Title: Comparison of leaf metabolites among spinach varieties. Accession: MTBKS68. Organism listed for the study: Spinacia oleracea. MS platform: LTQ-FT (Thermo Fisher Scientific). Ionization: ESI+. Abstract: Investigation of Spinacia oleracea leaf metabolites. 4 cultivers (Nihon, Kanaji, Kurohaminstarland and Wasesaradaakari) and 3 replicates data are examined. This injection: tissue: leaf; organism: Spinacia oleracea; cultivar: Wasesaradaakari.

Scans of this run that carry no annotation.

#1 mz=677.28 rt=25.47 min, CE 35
<peaks>
659.11 ... 100
645.44 ... 76
606.94 ... 41
641.16 ... 30
627.24 ... 29
633.59 ... 25
449.41 ... 23
654.69 ... 22
514.97 ... 14
500.91 ... 14
398.36 ... 13
663.40 ... 13
618.79 ... 11
631.33 ... 11
603.18 ... 10
416.84 ... 10
587.33 ... 10
506.22 ... 9
</peaks>

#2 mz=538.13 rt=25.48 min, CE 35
<peaks>
361.11 ... 100
362.14 ... 50
</peaks>

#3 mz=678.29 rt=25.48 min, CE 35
<peaks>
659.97 ... 100
627.43 ... 65
646.09 ... 51
628.31 ... 50
590.11 ... 44
535.47 ... 33
625.45 ... 26
652.69 ... 21
610.04 ... 21
523.56 ... 20
620.99 ... 20
579.68 ... 18
619.76 ... 18
555.35 ... 17
377.30 ... 14
479.71 ... 10
234.09 ... 9
216.30 ... 9
</peaks>

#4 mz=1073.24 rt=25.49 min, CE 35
<peaks>
1014.72 ... 100
1055.79 ... 52
911.67 ... 38
678.42 ... 15
829.08 ... 11
969.57 ... 8
1030.76 ... 5
</peaks>

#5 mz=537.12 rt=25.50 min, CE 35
<peaks>
361.06 ... 100
</peaks>

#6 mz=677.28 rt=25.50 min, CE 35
<peaks>
645.20 ... 100
659.13 ... 92
627.23 ... 42
641.47 ... 20
501.18 ... 15
520.13 ... 15
303.59 ... 14
654.19 ... 11
650.76 ... 11
492.19 ... 10
597.09 ... 10
596.18 ... 9
527.71 ... 9
506.08 ... 9
507.01 ... 8
625.33 ... 7
419.49 ... 7
522.67 ... 7
</peaks>

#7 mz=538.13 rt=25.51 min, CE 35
<peaks>
362.08 ... 100
361.09 ... 74
</peaks>

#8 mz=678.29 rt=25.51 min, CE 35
<peaks>
660.18 ... 100
628.16 ... 81
646.30 ... 70
623.59 ... 37
607.81 ... 37
559.88 ... 34
560.99 ... 31
398.76 ... 29
642.34 ... 24
614.00 ... 21
465.27 ... 18
650.22 ... 17
536.53 ... 16
657.26 ... 16
599.60 ... 14
450.43 ... 14
205.10 ... 13
588.30 ... 11
</peaks>

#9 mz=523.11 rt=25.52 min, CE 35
<peaks>
347.10 ... 100
361.13 ... 3
</peaks>

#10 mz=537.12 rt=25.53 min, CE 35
<peaks>
361.07 ... 100
</peaks>

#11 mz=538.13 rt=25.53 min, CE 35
<peaks>
361.14 ... 100
362.10 ... 48
</peaks>

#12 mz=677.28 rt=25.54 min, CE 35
<peaks>
645.16 ... 100
659.12 ... 82
627.25 ... 67
520.03 ... 25
641.13 ... 15
522.70 ... 12
663.26 ... 7
609.41 ... 6
604.52 ... 6
615.23 ... 6
455.32 ... 5
487.82 ... 5
347.27 ... 5
429.09 ... 5
479.77 ... 4
582.98 ... 3
506.25 ... 3
378.18 ... 3
</peaks>

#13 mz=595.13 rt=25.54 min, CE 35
<peaks>
347.09 ... 100
551.03 ... 4
</peaks>

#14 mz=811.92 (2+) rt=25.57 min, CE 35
<peaks>
737.44 ... 100
680.54 ... 61
736.67 ... 34
788.95 ... 28
1166.61 ... 14
723.28 ... 13
681.43 ... 11
794.13 ... 10
1165.53 ... 10
667.06 ... 10
666.33 ... 8
1067.49 ... 6
1223.54 ... 5
1066.44 ... 5
728.25 ... 5
1222.53 ... 4
1164.48 ... 4
722.59 ... 4
</peaks>

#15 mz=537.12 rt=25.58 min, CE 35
<peaks>
361.16 ... 100
</peaks>

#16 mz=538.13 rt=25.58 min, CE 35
<peaks>
362.14 ... 100
361.12 ... 70
</peaks>

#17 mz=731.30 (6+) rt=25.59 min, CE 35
<peaks>
831.92 ... 100
826.27 ... 47
799.36 ... 46
693.33 ... 23
793.65 ... 22
822.82 ... 18
828.28 ... 12
709.73 ... 12
789.97 ... 9
1005.39 ... 8
690.42 ... 8
688.89 ... 8
991.06 ... 8
795.78 ... 8
698.93 ... 7
666.34 ... 6
838.97 ... 5
806.25 ... 5
</peaks>

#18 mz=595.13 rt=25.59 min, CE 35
<peaks>
347.10 ... 100
551.13 ... 3
</peaks>

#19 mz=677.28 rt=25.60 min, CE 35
<peaks>
645.08 ... 100
659.20 ... 87
627.19 ... 70
654.49 ... 25
641.23 ... 17
520.21 ... 9
609.32 ... 7
462.22 ... 6
615.22 ... 6
325.13 ... 5
512.38 ... 4
476.35 ... 4
488.08 ... 3
303.29 ... 3
656.89 ... 3
457.06 ... 2
321.04 ... 2
642.35 ... 2
</peaks>

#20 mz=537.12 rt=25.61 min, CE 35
<peaks>
361.10 ... 100
</peaks>

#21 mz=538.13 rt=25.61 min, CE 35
<peaks>
361.15 ... 100
362.13 ... 59
</peaks>

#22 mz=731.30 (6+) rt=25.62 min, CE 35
<peaks>
831.86 ... 100
826.30 ... 55
799.14 ... 40
822.83 ... 22
799.77 ... 13
828.00 ... 12
692.92 ... 10
998.64 ... 9
795.67 ... 9
693.58 ... 8
838.52 ... 8
794.17 ... 8
991.23 ... 8
824.76 ... 7
790.12 ... 7
793.38 ... 6
950.29 ... 6
942.99 ... 6
</peaks>

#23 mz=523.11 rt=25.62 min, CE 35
<peaks>
347.08 ... 100
</peaks>

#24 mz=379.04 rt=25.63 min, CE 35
<peaks>
311.02 ... 100
310.14 ... 42
</peaks>

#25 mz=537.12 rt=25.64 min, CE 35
<peaks>
361.11 ... 100
</peaks>

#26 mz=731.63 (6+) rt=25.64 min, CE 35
<peaks>
831.96 ... 100
826.33 ... 61
799.30 ... 47
822.65 ... 18
828.62 ... 16
693.16 ... 14
795.70 ... 12
950.31 ... 11
709.67 ... 11
827.92 ... 8
688.80 ... 8
793.65 ... 8
838.31 ... 8
998.79 ... 7
839.18 ... 7
805.95 ... 7
991.30 ... 7
229.20 ... 6
</peaks>

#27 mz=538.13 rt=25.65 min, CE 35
<peaks>
362.12 ... 100
361.12 ... 66
</peaks>

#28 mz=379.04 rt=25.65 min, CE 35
<peaks>
310.98 ... 100
310.01 ... 32
</peaks>

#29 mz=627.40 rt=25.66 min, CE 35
<peaks>
594.44 ... 100
229.15 ... 70
608.30 ... 68
558.72 ... 57
597.09 ... 56
587.80 ... 49
572.81 ... 47
590.63 ... 46
592.53 ... 45
557.78 ... 43
567.24 ... 43
571.29 ... 40
602.18 ... 37
609.34 ... 33
582.46 ... 32
569.08 ... 30
595.34 ... 28
581.59 ... 26
</peaks>

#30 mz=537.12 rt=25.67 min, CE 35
<peaks>
361.11 ... 100
</peaks>

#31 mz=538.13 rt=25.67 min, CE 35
<peaks>
361.13 ... 100
362.11 ... 87
</peaks>

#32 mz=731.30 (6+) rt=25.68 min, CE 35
<peaks>
831.84 ... 100
826.28 ... 55
799.23 ... 45
828.28 ... 26
793.65 ... 21
822.78 ... 19
693.28 ... 17
838.64 ... 10
998.44 ... 9
950.08 ... 9
964.48 ... 9
849.98 ... 8
688.80 ... 7
709.58 ... 7
789.95 ... 7
229.28 ... 6
895.21 ... 6
795.92 ... 6
</peaks>

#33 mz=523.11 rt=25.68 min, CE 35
<peaks>
347.09 ... 100
</peaks>

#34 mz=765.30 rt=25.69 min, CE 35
<peaks>
608.19 ... 100
733.20 ... 62
729.09 ... 48
576.26 ... 27
550.22 ... 12
715.19 ... 11
747.03 ... 11
697.23 ... 8
689.23 ... 7
705.23 ... 6
593.99 ... 4
673.11 ... 4
401.19 ... 3
714.51 ... 3
564.22 ... 2
</peaks>

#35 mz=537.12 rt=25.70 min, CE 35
<peaks>
361.08 ... 100
347.11 ... 2
</peaks>

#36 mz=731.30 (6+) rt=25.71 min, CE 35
<peaks>
832.08 ... 100
799.25 ... 62
826.40 ... 54
828.31 ... 20
822.58 ... 20
793.75 ... 17
693.08 ... 13
709.47 ... 13
838.45 ... 12
831.47 ... 12
904.30 ... 9
790.03 ... 9
849.83 ... 8
688.86 ... 7
923.02 ... 7
795.71 ... 7
824.65 ... 7
991.35 ... 7
</peaks>

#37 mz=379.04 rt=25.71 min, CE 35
<peaks>
310.95 ... 100
309.98 ... 33
</peaks>

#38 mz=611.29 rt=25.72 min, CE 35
<peaks>
450.20 ... 100
399.27 ... 93
398.22 ... 76
449.22 ... 73
579.25 ... 45
397.20 ... 30
448.14 ... 19
195.13 ... 14
367.17 ... 14
366.26 ... 12
196.23 ... 12
369.17 ... 11
437.17 ... 10
438.26 ... 9
370.30 ... 7
237.23 ... 6
365.12 ... 6
593.14 ... 6
</peaks>

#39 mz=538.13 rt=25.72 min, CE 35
<peaks>
361.10 ... 100
362.12 ... 62
347.10 ... 6
348.14 ... 4
</peaks>

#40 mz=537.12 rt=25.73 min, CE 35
<peaks>
361.06 ... 100
347.14 ... 8
</peaks>

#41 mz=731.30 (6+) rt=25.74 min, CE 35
<peaks>
831.93 ... 100
799.33 ... 51
826.27 ... 51
828.17 ... 25
693.40 ... 21
822.77 ... 19
709.58 ... 18
795.45 ... 14
790.14 ... 13
793.57 ... 13
688.78 ... 11
950.46 ... 9
998.86 ... 7
904.44 ... 7
943.31 ... 7
991.01 ... 6
839.04 ... 6
806.16 ... 6
</peaks>

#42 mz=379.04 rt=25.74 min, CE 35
<peaks>
310.97 ... 100
309.98 ... 29
</peaks>

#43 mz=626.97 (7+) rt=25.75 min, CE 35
<peaks>
693.51 ... 100
688.71 ... 97
666.30 ... 94
799.28 ... 81
661.67 ... 58
793.79 ... 29
685.85 ... 26
590.57 ... 22
608.41 ... 20
594.49 ... 20
229.27 ... 19
754.78 ... 19
717.53 ... 14
771.76 ... 14
581.79 ... 13
796.02 ... 13
797.74 ... 12
838.36 ... 11
</peaks>

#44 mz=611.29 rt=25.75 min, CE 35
<peaks>
450.18 ... 100
399.26 ... 89
398.17 ... 68
449.24 ... 66
579.35 ... 44
397.21 ... 32
448.18 ... 17
438.28 ... 13
195.09 ... 11
366.14 ... 9
437.16 ... 9
593.27 ... 9
236.20 ... 8
196.16 ... 8
578.65 ... 8
370.30 ... 8
368.23 ... 8
367.14 ... 7
</peaks>

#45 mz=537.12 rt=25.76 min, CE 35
<peaks>
361.07 ... 100
347.13 ... 19
</peaks>

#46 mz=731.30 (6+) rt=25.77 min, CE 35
<peaks>
831.82 ... 100
826.32 ... 64
799.22 ... 62
822.83 ... 32
793.80 ... 26
693.35 ... 23
828.43 ... 19
795.51 ... 16
998.46 ... 14
838.59 ... 11
943.45 ... 11
991.21 ... 10
229.22 ... 10
666.18 ... 10
699.23 ... 9
806.04 ... 9
790.02 ... 9
894.47 ... 8
</peaks>

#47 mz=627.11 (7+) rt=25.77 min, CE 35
<peaks>
688.77 ... 100
799.27 ... 79
693.55 ... 62
666.30 ... 51
661.48 ... 35
685.86 ... 25
793.53 ... 24
699.06 ... 23
608.40 ... 21
671.87 ... 19
692.87 ... 18
795.65 ... 15
594.38 ... 15
658.62 ... 14
690.41 ... 14
229.17 ... 12
590.61 ... 12
716.18 ... 9
</peaks>

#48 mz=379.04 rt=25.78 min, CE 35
<peaks>
310.98 ... 100
310.00 ... 31
</peaks>

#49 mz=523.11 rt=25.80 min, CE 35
<peaks>
347.08 ... 100
</peaks>

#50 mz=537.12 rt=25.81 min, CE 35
<peaks>
361.09 ... 100
347.11 ... 38
</peaks>

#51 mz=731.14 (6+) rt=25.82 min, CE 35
<peaks>
831.90 ... 100
799.23 ... 64
826.40 ... 49
693.38 ... 25
822.62 ... 21
793.64 ... 20
828.14 ... 11
950.11 ... 9
999.14 ... 8
991.61 ... 7
998.37 ... 7
229.33 ... 7
819.20 ... 7
688.76 ... 6
983.98 ... 6
709.62 ... 6
838.12 ... 6
831.18 ... 6
</peaks>

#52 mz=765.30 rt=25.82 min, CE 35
<peaks>
733.18 ... 100
608.07 ... 61
576.21 ... 44
550.20 ... 25
715.10 ... 19
729.07 ... 17
747.21 ... 11
705.21 ... 10
697.16 ... 10
689.16 ... 6
673.19 ... 6
594.01 ... 5
401.20 ... 4
445.22 ... 3
679.13 ... 2
532.18 ... 2
564.16 ... 2
</peaks>

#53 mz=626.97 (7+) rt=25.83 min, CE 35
<peaks>
688.78 ... 100
693.51 ... 93
666.28 ... 79
799.15 ... 66
661.61 ... 35
608.35 ... 29
690.09 ... 25
692.89 ... 24
685.65 ... 20
794.00 ... 19
716.03 ... 17
754.56 ... 16
594.57 ... 15
229.20 ... 14
771.80 ... 13
686.33 ... 13
593.21 ... 11
687.70 ... 11
</peaks>

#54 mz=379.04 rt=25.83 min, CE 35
<peaks>
310.94 ... 100
309.97 ... 30
</peaks>

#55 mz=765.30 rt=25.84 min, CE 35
<peaks>
733.14 ... 100
608.14 ... 59
576.10 ... 41
550.26 ... 22
715.25 ... 15
729.21 ... 11
705.18 ... 11
747.06 ... 10
594.04 ... 7
697.17 ... 7
689.19 ... 7
673.11 ... 6
401.18 ... 4
532.35 ... 3
679.12 ... 3
</peaks>

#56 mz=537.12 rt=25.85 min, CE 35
<peaks>
361.10 ... 100
347.09 ... 37
</peaks>

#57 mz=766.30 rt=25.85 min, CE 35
<peaks>
734.16 ... 100
609.11 ... 50
577.08 ... 33
733.30 ... 25
608.05 ... 23
716.23 ... 18
576.15 ... 17
551.24 ... 16
730.10 ... 13
748.15 ... 11
698.26 ... 9
706.24 ... 9
690.25 ... 8
550.07 ... 8
674.23 ... 5
594.99 ... 5
715.31 ... 5
627.03 ... 4
</peaks>

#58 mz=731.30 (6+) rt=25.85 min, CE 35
<peaks>
832.22 ... 100
826.22 ... 76
799.74 ... 56
831.59 ... 50
793.74 ... 45
799.09 ... 45
693.43 ... 44
828.37 ... 39
838.68 ... 27
709.54 ... 23
796.08 ... 22
822.67 ... 20
998.57 ... 20
823.38 ... 17
688.97 ... 16
826.98 ... 16
950.21 ... 13
661.54 ... 12
</peaks>

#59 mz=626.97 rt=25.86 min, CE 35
<peaks>
581.51 ... 100
594.38 ... 89
608.36 ... 77
229.17 ... 59
565.87 ... 53
593.32 ... 52
601.73 ... 50
576.04 ... 44
573.11 ... 42
604.06 ... 42
577.28 ... 40
609.30 ... 33
590.91 ... 32
549.46 ... 28
597.36 ... 26
616.67 ... 25
578.09 ... 23
568.62 ... 20
</peaks>

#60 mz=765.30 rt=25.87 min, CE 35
<peaks>
733.25 ... 100
608.08 ... 70
576.15 ... 44
550.25 ... 24
715.16 ... 17
729.08 ... 13
705.16 ... 13
747.20 ... 12
697.34 ... 9
689.23 ... 8
594.15 ... 7
673.25 ... 7
401.18 ... 5
532.29 ... 3
679.19 ... 3
445.00 ... 3
564.10 ... 2
647.23 ... 2
</peaks>

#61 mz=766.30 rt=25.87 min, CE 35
<peaks>
734.12 ... 100
733.15 ... 54
608.15 ... 52
609.22 ... 51
577.11 ... 37
576.14 ... 29
551.19 ... 19
716.14 ... 17
550.20 ... 15
730.21 ... 12
715.14 ... 11
706.18 ... 10
748.18 ... 10
705.10 ... 7
698.17 ... 7
747.10 ... 7
729.11 ... 7
594.01 ... 6
</peaks>

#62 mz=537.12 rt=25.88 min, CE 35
<peaks>
361.09 ... 100
347.11 ... 22
</peaks>

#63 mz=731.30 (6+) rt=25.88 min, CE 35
<peaks>
831.84 ... 100
826.19 ... 66
799.20 ... 49
823.05 ... 28
693.42 ... 20
828.09 ... 18
793.62 ... 16
950.34 ... 15
709.82 ... 15
806.18 ... 15
838.65 ... 14
822.40 ... 14
795.69 ... 12
998.62 ... 9
790.04 ... 9
990.98 ... 8
692.49 ... 8
666.20 ... 8
</peaks>

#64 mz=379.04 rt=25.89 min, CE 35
<peaks>
310.95 ... 100
309.97 ... 37
</peaks>

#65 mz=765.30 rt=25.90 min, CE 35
<peaks>
733.17 ... 100
608.07 ... 61
576.10 ... 41
550.28 ... 23
715.09 ... 19
747.08 ... 11
697.15 ... 11
705.10 ... 10
729.26 ... 10
689.14 ... 8
594.10 ... 6
673.26 ... 6
401.12 ... 5
564.20 ... 2
532.20 ... 2
679.18 ... 2
</peaks>

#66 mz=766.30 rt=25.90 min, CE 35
<peaks>
734.19 ... 100
609.18 ... 44
608.26 ... 34
577.13 ... 33
733.21 ... 31
576.10 ... 20
716.20 ... 18
551.15 ... 18
730.20 ... 13
550.14 ... 12
748.21 ... 11
698.18 ... 8
690.14 ... 8
706.27 ... 8
594.99 ... 7
715.30 ... 7
705.31 ... 6
674.22 ... 5
</peaks>

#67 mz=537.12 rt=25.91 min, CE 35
<peaks>
361.08 ... 100
347.22 ... 10
</peaks>

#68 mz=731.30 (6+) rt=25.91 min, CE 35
<peaks>
831.90 ... 100
826.28 ... 63
799.33 ... 57
828.44 ... 21
793.71 ... 19
693.47 ... 18
795.68 ... 17
822.70 ... 13
709.56 ... 11
950.52 ... 11
998.55 ... 11
990.94 ... 9
688.73 ... 9
827.54 ... 8
229.19 ... 7
823.45 ... 7
790.24 ... 6
838.79 ... 5
</peaks>

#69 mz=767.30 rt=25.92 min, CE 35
<peaks>
735.17 ... 100
610.18 ... 48
734.31 ... 36
609.12 ... 34
578.18 ... 29
717.22 ... 20
577.16 ... 18
552.21 ... 15
731.21 ... 12
749.17 ... 12
551.11 ... 11
608.10 ... 10
707.21 ... 9
716.09 ... 8
699.37 ... 8
690.77 ... 7
730.24 ... 7
675.19 ... 6
</peaks>

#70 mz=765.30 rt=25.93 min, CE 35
<peaks>
733.27 ... 100
608.16 ... 64
576.11 ... 46
550.24 ... 22
715.26 ... 19
729.16 ... 16
747.18 ... 12
705.21 ... 8
697.27 ... 7
593.91 ... 7
689.24 ... 7
673.19 ... 6
401.16 ... 3
532.26 ... 3
647.18 ... 2
563.94 ... 2
</peaks>

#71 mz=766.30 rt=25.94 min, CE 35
<peaks>
734.27 ... 100
733.32 ... 59
609.09 ... 53
608.05 ... 39
577.10 ... 38
576.14 ... 24
716.14 ... 22
551.21 ... 18
748.08 ... 14
550.20 ... 13
706.12 ... 12
730.23 ... 12
698.16 ... 10
729.38 ... 8
690.22 ... 8
715.07 ... 6
705.16 ... 6
674.24 ... 6
</peaks>

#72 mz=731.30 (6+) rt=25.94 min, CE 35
<peaks>
831.93 ... 100
826.42 ... 46
799.27 ... 32
793.69 ... 31
828.39 ... 21
822.74 ... 11
693.23 ... 11
838.43 ... 11
795.86 ... 9
790.40 ... 9
709.55 ... 8
998.59 ... 8
950.31 ... 7
688.74 ... 6
666.27 ... 5
818.80 ... 5
1005.12 ... 5
922.80 ... 4
</peaks>

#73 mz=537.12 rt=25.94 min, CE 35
<peaks>
361.07 ... 100
347.15 ... 4
</peaks>

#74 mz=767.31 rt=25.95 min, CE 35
<peaks>
735.18 ... 100
610.15 ... 42
578.19 ... 27
609.17 ... 20
717.14 ... 19
734.06 ... 16
577.29 ... 16
552.18 ... 14
749.14 ... 11
731.24 ... 10
608.29 ... 9
707.22 ... 9
675.22 ... 8
576.26 ... 7
691.19 ... 7
551.22 ... 6
699.12 ... 6
550.30 ... 5
</peaks>
